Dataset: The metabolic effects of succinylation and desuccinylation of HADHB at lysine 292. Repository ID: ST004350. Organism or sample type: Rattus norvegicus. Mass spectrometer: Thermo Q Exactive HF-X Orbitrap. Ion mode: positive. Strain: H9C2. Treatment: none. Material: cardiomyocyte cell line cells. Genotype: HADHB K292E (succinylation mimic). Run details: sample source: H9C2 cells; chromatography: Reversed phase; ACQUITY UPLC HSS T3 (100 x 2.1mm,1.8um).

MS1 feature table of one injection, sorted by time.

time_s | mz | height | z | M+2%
418 | 549.337 | 8.0e6 | - | -
418 | 130.086 | 6.9e6 | - | -
418 | 83.818 | 9.5e6 | - | -
418 | 133.086 | 9.3e6 | - | -
418 | 110.087 | 8.3e6 | - | -
418 | 89.060 | 8.0e6 | - | -
418 | 83.821 | 7.7e6 | - | -
418 | 94.824 | 6.5e6 | - | -
418 | 229.216 | 6.2e6 | - | -
419 | 100.319 | 4.9e6 | - | -
419 | 85.102 | 2.7e6 | - | -
420 | 463.289 | 5.3e6 | - | -
420 | 789.610 | 4.6e6 | - | -
420 | 620.584 | 4.5e6 | - | -
420 | 375.234 | 4.0e6 | - | -
421 | 100.323 | 4.5e6 | - | -
421 | 469.393 | 4.2e6 | - | -
421 | 99.335 | 3.8e6 | - | -
421 | 111.330 | 3.5e6 | - | -
421 | 88.074 | 8.6e6 | - | -
421 | 88.078 | 7.1e6 | - | -
421 | 283.175 | 6.0e6 | - | -
421 | 177.112 | 5.9e6 | - | -
421 | 99.332 | 4.2e6 | - | -
421 | 110.342 | 2.4e6 | - | -
422 | 440.286 | 7.3e6 | - | -
422 | 110.091 | 7.0e6 | - | -
422 | 284.294 | 4.8e6 | - | -
422 | 88.326 | 3.2e6 | - | -
422 | 89.313 | 2.8e6 | - | -
423 | 338.340 | 8.1e6 | - | -
423 | 419.261 | 7.2e6 | - | -
423 | 440.300 | 5.7e6 | - | -
423 | 464.315 | 3.8e6 | - | -
423 | 89.316 | 2.5e6 | - | -
424 | 752.559 | 4.2e6 | 1 | -
424 | 715.574 | 3.4e6 | - | -
424 | 725.530 | 2.6e6 | 1 | -
424 | 706.597 | 2.3e6 | - | -
424 | 691.480 | 3.1e6 | - | -
424 | 802.619 | 2.9e6 | - | -
424 | 794.600 | 2.8e6 | - | -
424 | 326.378 | 2.8e6 | - | -
424 | 834.593 | 2.2e6 | - | -
424 | 488.358 | 2.2e6 | - | -
424 | 80.050 | 2.1e6 | - | -
425 | 762.588 | 9.3e6 | - | -
425 | 280.249 | 4.2e6 | - | -
425 | 731.535 | 2.9e6 | - | -
425 | 776.555 | 2.7e6 | - | -
425 | 748.586 | 2.4e6 | - | -
425 | 273.242 | 2.4e6 | - | -
425 | 731.609 | 2.3e6 | - | -
425 | 793.591 | 1.9e6 | - | -
427 | 747.576 | 2.4e6 | - | -
427 | 844.675 | 2.2e6 | 1 | -
427 | 780.543 | 1.5e6 | - | -
427 | 93.335 | 1.1e6 | - | -
427 | 146.117 | 6.2e6 | - | -
427 | 86.097 | 4.8e6 | - | -
427 | 806.576 | 4.2e6 | 1 | -
427 | 102.092 | 3.2e6 | - | -
427 | 744.557 | 2.0e6 | - | -
427 | 89.060 | 1.9e6 | - | -
427 | 836.616 | 1.3e6 | - | -
428 | 105.111 | 4.1e6 | - | -
428 | 336.309 | 3.0e6 | - | -
428 | 763.553 | 3.0e6 | 1 | -
428 | 342.337 | 2.7e6 | - | -
428 | 832.578 | 1.3e6 | - | -
429 | 718.526 | 1.1e7 | 1 | -
429 | 366.320 | 1.0e7 | 1 | -
430 | 349.295 | 3.0e6 | - | -
430 | 948.716 | 2.7e6 | - | -
430 | 351.323 | 2.3e6 | - | -
430 | 482.370 | 1.2e6 | - | -
430 | 722.507 | 7.4e6 | - | -
430 | 607.381 | 7.0e6 | - | -
430 | 651.410 | 4.2e6 | 1 | -
430 | 695.431 | 2.4e6 | - | -
430 | 135.609 | 1.1e6 | - | -
431 | 563.353 | 1.0e7 | 1 | -
431 | 437.346 | 9.2e6 | 1 | -
431 | 482.404 | 4.4e6 | 1 | -
431 | 481.376 | 4.1e6 | - | -
431 | 683.431 | 3.7e6 | - | -
431 | 526.432 | 3.7e6 | - | -
431 | 904.686 | 3.4e6 | 1 | -
431 | 570.460 | 2.0e6 | - | -
431 | 124.597 | 1.9e6 | - | -
431 | 113.591 | 1.9e6 | - | -
431 | 699.404 | 1.5e6 | - | -
431 | 113.595 | 1.3e6 | - | -
431 | 135.603 | 9.1e5 | - | -
432 | 393.320 | 1.1e7 | 1 | -
432 | 639.407 | 6.2e6 | - | -
432 | 431.277 | 4.2e6 | - | -
432 | 124.087 | 3.4e6 | - | -
432 | 529.373 | 1.9e6 | - | -
432 | 438.378 | 1.9e6 | - | -
